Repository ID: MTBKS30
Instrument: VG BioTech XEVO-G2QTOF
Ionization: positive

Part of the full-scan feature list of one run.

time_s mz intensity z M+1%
626 186.975 2.0e2 - -
626 149.928 1.9e2 - -
626 255.233 1.8e2 - -
626 281.246 1.7e2 - -
626 94.046 1.6e2 - -
626 142.120 1.5e2 - -
626 160.983 1.4e2 - -
626 284.904 1.1e2 - -
626 224.172 2.2e2 - -
626 174.954 1.4e2 - -
626 439.189 1.4e2 - -
626 101.068 1.3e2 - -
628 140.995 2.4e2 - -
628 267.267 1.8e2 - -
628 109.520 1.5e2 - -
628 110.020 2.4e2 - -
628 355.096 1.3e2 - -
628 148.059 3.0e2 - -
628 156.991 1.9e2 - -
628 190.956 1.9e2 - -
628 297.243 1.2e2 - -
629 173.132 3.1e2 - -
629 130.045 1.5e2 - -
629 147.931 1.4e2 - -
629 147.079 1.4e2 - -
629 284.268 1.3e2 - -
629 131.532 3.3e2 - -
629 127.039 1.9e2 - -
629 267.273 2.6e2 - -
629 85.075 1.5e2 - -
630 283.272 2.4e2 - -
630 255.206 2.3e2 - -
630 279.228 1.5e2 - -
630 182.951 1.1e2 - -
630 255.233 1.3e2 - -
630 267.269 2.8e2 - -
630 158.962 1.3e2 - -
630 148.061 2.2e2 - -
630 91.503 2.2e2 - -
631 163.040 2.8e2 - -
631 328.320 1.2e2 - -
631 101.071 2.4e2 - -
631 171.149 2.0e2 - -
631 91.005 1.3e2 - -
632 284.909 2.7e2 - -
632 160.981 1.4e2 2 23
632 158.986 1.2e2 - -
632 284.269 1.5e2 - -
632 186.982 3.4e2 - -
632 147.932 1.9e2 - -
632 297.238 1.4e2 - -
632 190.952 1.2e2 - -
633 284.904 1.3e2 - -
633 190.961 1.3e2 - -
634 256.914 1.5e2 - -
635 111.116 1.4e2 - -
635 188.956 1.6e2 - -
635 114.015 1.3e2 - -
635 102.123 1.3e2 - -
635 91.503 3.0e2 - -
635 141.984 2.9e2 - -
635 110.019 2.3e2 - -
635 156.993 2.2e2 - -
635 153.126 1.5e2 - -
636 195.995 1.2e2 - -
636 284.914 2.9e2 - -
636 190.961 1.6e2 - -
636 109.519 1.3e2 - -
636 149.988 1.2e2 - -
638 286.903 1.1e2 - -
638 279.231 1.6e2 - -
638 190.951 1.3e2 - -
638 186.978 3.6e2 - -
638 284.266 2.2e2 - -
638 142.990 1.5e2 - -
639 281.248 3.1e2 - -
639 141.980 2.7e2 - -
639 255.240 1.2e2 - -
639 102.127 1.6e2 - -
639 147.929 1.6e2 - -
639 140.989 1.5e2 - -
640 156.989 2.2e2 - -
640 188.956 1.8e2 - -
640 85.075 1.3e2 - -
640 112.087 1.2e2 - -
640 286.906 2.2e2 - -
640 190.961 1.5e2 - -
640 190.956 2.2e2 - -
641 188.981 1.2e2 - -
641 182.962 2.5e2 - -
641 267.273 2.1e2 - -
641 281.244 1.4e2 - -
641 130.050 1.4e2 - -
642 281.251 1.6e2 - -
642 160.984 1.6e2 - -
642 147.929 1.3e2 - -
642 267.266 3.6e2 - -
642 131.535 2.1e2 - -
642 284.269 1.7e2 - -
642 190.958 1.7e2 - -
642 171.146 1.6e2 - -
643 141.982 3.2e2 - -
643 91.503 3.1e2 - -
643 110.016 1.2e2 - -
643 114.014 1.2e2 - -
643 255.236 1.9e2 - -
643 286.911 1.5e2 - -
643 174.957 1.6e2 - -
644 111.524 2.6e2 - -
644 132.529 1.7e2 - -
644 90.509 2.0e2 - -
644 195.993 1.7e2 - -
644 158.958 1.6e2 - -
644 297.241 1.4e2 - -
644 143.960 1.2e2 - -
644 148.059 1.2e2 - -
644 286.901 1.4e2 - -
644 160.978 1.2e2 - -
644 128.107 2.1e2 - -
644 223.992 1.3e2 - -
644 114.018 1.3e2 - -
645 130.048 1.5e2 - -
645 256.912 1.3e2 - -
645 354.411 1.5e2 - -
645 131.532 2.9e2 - -
645 149.022 1.4e2 - -
645 235.177 1.2e2 - -
645 132.531 1.6e2 - -
646 141.985 3.2e2 - -
646 142.119 2.4e2 - -
646 171.152 2.2e2 - -
646 112.521 1.6e2 - -
646 153.133 1.4e2 - -
646 223.983 2.0e2 - -
646 147.931 2.5e2 - -
647 163.039 2.1e2 - -
650 263.240 2.6e2 - -
651 269.251 1.2e2 - -
651 279.087 1.2e2 - -
651 255.220 2.4e2 - -
651 163.041 1.9e2 - -
651 319.282 1.7e2 - -
651 927.237 1.3e2 - -
651 408.353 1.2e2 - -
652 570.446 2.9e2 - -
652 225.167 2.5e2 - -
652 354.412 1.9e2 - -
652 245.230 1.8e2 - -
652 321.223 1.7e2 - -
652 240.157 1.4e2 - -
653 223.988 3.2e2 - -
653 381.077 2.4e2 - -
653 173.132 1.6e2 - -
653 251.043 1.5e2 - -
653 295.230 1.3e2 - -
653 112.086 1.2e2 - -
653 265.251 3.2e2 - -
653 421.341 2.4e2 - -
653 237.221 2.0e2 - -
653 240.162 1.4e2 - -
653 282.913 1.3e2 - -
653 81.070 1.2e2 - -
653 135.079 1.1e2 - -
654 591.392 3.4e2 - -
654 227.200 3.2e2 - -
654 635.418 3.0e2 - -
654 465.383 2.4e2 - -
654 200.167 2.1e2 - -
654 466.415 2.0e2 - -
654 269.246 1.9e2 - -
654 137.131 1.8e2 - -
654 510.438 1.8e2 - -
654 449.117 1.5e2 - -
654 378.337 2.4e2 - -
654 213.222 2.1e2 - -
654 236.139 1.7e2 - -
654 614.489 1.6e2 - -
654 245.225 1.6e2 - -
654 169.084 1.5e2 - -
654 199.170 1.4e2 - -
654 139.987 1.4e2 - -
654 391.279 1.3e2 - -
655 241.216 3.5e2 - -
655 459.298 2.8e2 - -
655 182.962 2.5e2 - -
655 526.435 2.5e2 - -
655 123.116 2.4e2 - -
655 391.288 2.2e2 - -
655 715.205 1.9e2 - -
655 251.199 1.6e2 - -
655 213.186 1.5e2 - -
655 811.525 1.4e2 - -
655 235.206 3.5e2 - -
655 422.381 3.1e2 - -
655 199.205 2.4e2 - -
655 109.101 2.4e2 - -
655 90.502 2.0e2 - -
655 614.477 1.7e2 - -
655 285.278 1.6e2 - -
655 95.084 1.5e2 - -
